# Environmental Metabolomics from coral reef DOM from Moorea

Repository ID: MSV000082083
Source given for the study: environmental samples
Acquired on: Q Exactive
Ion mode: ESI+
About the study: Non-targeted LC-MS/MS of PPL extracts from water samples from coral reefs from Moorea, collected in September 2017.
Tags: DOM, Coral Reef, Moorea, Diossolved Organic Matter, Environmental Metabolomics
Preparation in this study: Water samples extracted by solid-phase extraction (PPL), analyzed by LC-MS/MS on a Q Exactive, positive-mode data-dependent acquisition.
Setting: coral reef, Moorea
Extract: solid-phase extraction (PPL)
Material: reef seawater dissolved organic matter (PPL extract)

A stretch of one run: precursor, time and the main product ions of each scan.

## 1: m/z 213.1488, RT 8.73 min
# Ion m/z	rel. int.
127.0755	9999
195.1382	5722
213.1486	1566
139.0755	1521
135.1170	713
83.0857	643
109.0651	604
88.0759	498
81.0701	491
93.0700	485
153.1277	455
107.0857	446
121.1015	418

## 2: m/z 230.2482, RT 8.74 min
# Ion m/z	rel. int.
230.2483	9999
130.1228	769
212.2374	766
85.1014	205
211.9710	137
95.0858	126
96.0887	114
174.1132	102
189.0914	94
93.0699	93
91.0210	88
77.0057	78
83.0856	76
112.1116	74

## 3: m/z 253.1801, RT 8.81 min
# Ion m/z	rel. int.
85.0650	9999
107.0857	9537
119.0856	6994
235.1695	6859
159.1170	6506
121.1013	6119
95.0856	5992
133.1012	5866
217.1591	5666
113.0598	5435
109.1013	4882
105.0700	4878
127.0755	4512
95.0492	4407

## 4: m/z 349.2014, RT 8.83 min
# Ion m/z	rel. int.
349.2012	9999
225.1846	5571
121.1013	4038
331.1906	4001
107.0858	3491
95.0856	3462
317.1750	3054
133.1014	3051
243.1385	3015
93.0700	2959
257.1541	2920
289.1441	2890
81.0702	2881
271.1679	2863

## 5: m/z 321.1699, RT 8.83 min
# Ion m/z	rel. int.
321.1689	9999
289.1435	6102
243.1381	5100
229.1224	4437
159.1169	4153
261.1490	4032
303.1595	3583
187.1116	3559
145.1016	3380
215.1069	3367
133.1013	3232
107.0857	3176
211.1127	3132
173.0962	3100

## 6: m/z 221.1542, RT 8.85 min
# Ion m/z	rel. int.
95.0493	9999
221.1538	2905
93.0701	2273
203.1433	1899
161.1328	1576
161.0963	1350
119.0858	1339
185.1329	1295
133.1013	1152
121.1013	1044
105.0702	991
145.1012	958
107.0857	930
163.1122	926

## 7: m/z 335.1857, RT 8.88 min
# Ion m/z	rel. int.
335.1844	9999
257.1541	4751
317.1751	3923
107.0857	3835
303.1593	3650
285.1486	3457
119.0856	3213
271.1694	3195
243.1384	3088
159.1168	2925
95.0856	2888
133.1014	2883
317.2109	2844
289.1799	2780

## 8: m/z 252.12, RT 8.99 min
# Ion m/z	rel. int.
252.1237	9999
224.0921	9232
196.0607	8695
217.1596	490
81.0701	441
220.1410	439
175.1123	410
109.1014	377
95.0856	370

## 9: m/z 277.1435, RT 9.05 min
# Ion m/z	rel. int.
171.1382	9999
231.1383	6991
259.1330	5429
241.1225	2661
277.1432	2280
189.0913	2075
165.0913	2043
203.1068	1941
217.1226	1915
215.1071	1798
213.1277	1063
189.1275	916
151.0756	870
139.0755	751

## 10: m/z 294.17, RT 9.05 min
# Ion m/z	rel. int.
171.1381	9999
231.1382	9390
259.1330	8964
277.1435	8747
241.1225	3188
165.0912	1942
215.1070	1722
217.1225	1609
189.0912	1508
203.1068	1125
213.1277	1001
139.0755	702
189.1274	680
151.0755	656

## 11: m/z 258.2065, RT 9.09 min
# Ion m/z	rel. int.
226.1804	9999
180.1748	2364
163.1483	2146
181.1588	1019
81.0701	956
173.1326	828
107.0856	814
95.0856	792
83.0857	751
121.1012	624
208.1697	563
97.1012	550
198.1853	405

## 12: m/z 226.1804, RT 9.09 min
# Ion m/z	rel. int.
226.1804	9999
180.1749	8271
163.1483	3215
81.0701	2561
83.0858	2403
95.0856	2185
107.0857	2055
97.1013	1689
121.1013	1658
181.1588	1124
93.0700	1063
173.1327	1028
198.1854	925
208.1698	915

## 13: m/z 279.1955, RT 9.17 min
# Ion m/z	rel. int.
247.1696	9999
279.1942	5327
159.1171	2934
145.1014	2741
201.1641	2064
191.1070	1789
205.1590	1546
205.1231	1210
219.1385	1019
201.1280	973
247.1335	893
119.0857	875
173.1329	842
261.1490	815

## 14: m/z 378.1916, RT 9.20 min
# Ion m/z	rel. int.
137.0599	9999
163.0755	4350
181.0862	1777
109.0285	1581
378.1941	1510
135.0442	1341
109.0650	1290
225.1119	1276
361.1665	704
91.0543	522
107.0493	476
279.1387	470

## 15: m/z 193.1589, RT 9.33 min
# Ion m/z	rel. int.
193.1587	9999
175.1484	9979
95.0856	4265
133.1013	3969
119.0857	3552
81.0701	2785
109.1014	2457
147.1169	2401
93.0700	2026
107.0857	1885
149.1327	1839
105.0700	1642
135.1170	1404
91.0543	1302

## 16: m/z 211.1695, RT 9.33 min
# Ion m/z	rel. int.
95.0856	9999
175.1484	6323
109.1013	5737
81.0701	5175
133.1013	3479
83.0858	3444
119.0857	2966
97.1013	2435
193.1589	2383
211.1696	2196
93.0700	2116
107.0856	1717
147.1169	1649
91.0543	1593

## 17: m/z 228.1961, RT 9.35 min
# Ion m/z	rel. int.
95.0856	9999
175.1484	6987
109.1013	6523
81.0701	4238
83.0857	3940
193.1589	2842
97.1013	2827
133.1013	2290
119.0857	1915
147.1169	1246
93.0700	1183
151.1483	1134
111.0805	1062
228.1957	1059

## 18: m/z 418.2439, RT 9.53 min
# Ion m/z	rel. int.
201.1122	9999
129.0547	5131
111.0442	3991
401.2189	3198
337.1644	2910
183.1019	2763
147.0653	2639
305.1377	2379
101.0599	1950
245.1167	1351
329.1607	1319
387.2019	1316
227.1077	1276
287.1287	1092

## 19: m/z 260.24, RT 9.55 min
# Ion m/z	rel. int.
129.0183	9999
260.2373	8022
130.0217	6205
186.0843	984
185.0810	474

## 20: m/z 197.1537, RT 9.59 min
# Ion m/z	rel. int.
197.1537	9999
123.0805	1399
95.0856	1108
127.0754	942
151.1483	503
109.1012	500
141.0909	474
97.1012	460
109.0648	410
83.0857	390
81.0701	370
83.0493	280
126.0677	169
137.0959	104

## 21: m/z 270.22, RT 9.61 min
# Ion m/z	rel. int.
270.2216	9999
185.1200	119
88.0757	89
199.1351	69
171.1041	60

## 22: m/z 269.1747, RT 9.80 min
# Ion m/z	rel. int.
195.1381	9999
109.1013	1794
149.1326	1333
139.0754	1269
151.1483	1199
135.0805	1130
269.1734	1052
137.0962	932
167.1432	902
193.1588	895
191.1431	691
95.0856	617
237.1486	499
125.0961	480

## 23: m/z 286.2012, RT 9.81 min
# Ion m/z	rel. int.
195.1381	9999
269.1747	8460
109.1013	848
135.0804	778
193.1588	774
237.1486	679
151.1482	648
139.0754	638
137.0961	594
149.1326	588
191.1431	498
167.1432	448

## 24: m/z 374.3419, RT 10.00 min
# Ion m/z	rel. int.
374.3414	9999
85.1013	1188
114.1277	1099
135.0804	293
261.2212	242
166.1227	234
126.1277	207
292.2632	184
248.2008	170
127.1481	126
83.0857	73
191.1431	60

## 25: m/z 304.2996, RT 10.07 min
# Ion m/z	rel. int.
304.2994	9999
91.0543	3235
212.2374	1894

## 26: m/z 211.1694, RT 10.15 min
# Ion m/z	rel. int.
211.1694	9999
127.0754	9452
109.1013	6533
95.0856	4719
81.0701	4587
109.0649	4267
165.1639	3725
123.1169	3537
83.0857	2700
85.1013	2074
123.0805	1881
85.0649	1725
97.1012	1556
95.0492	945

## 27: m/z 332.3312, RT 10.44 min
# Ion m/z	rel. int.
332.3311	9999
91.0543	3442
240.2688	2138

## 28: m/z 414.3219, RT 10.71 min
# Ion m/z	rel. int.
271.1538	9999
121.0648	6484
89.0597	4895
165.0910	4526
133.0859	2641
85.1013	2225
414.3163	1304
209.1172	1244
93.0698	778
397.2951	762
177.1123	732
247.2054	694
147.0805	587
291.2312	573

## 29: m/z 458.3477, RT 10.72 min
# Ion m/z	rel. int.
315.1802	9999
89.0598	8746
121.0649	8288
133.0860	7387
165.0912	5740
85.1013	2569
209.1173	2456
291.2320	2372
441.3217	2253
247.2053	1786
147.0806	1257
93.0699	1243
177.1126	1217
149.0958	692

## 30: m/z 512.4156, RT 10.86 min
# Ion m/z	rel. int.
89.0598	9999
133.0860	5986
177.1123	1854
85.1013	1825
495.3893	1388
327.2014	854
257.2475	821
117.0910	605
301.2734	500
97.1013	459
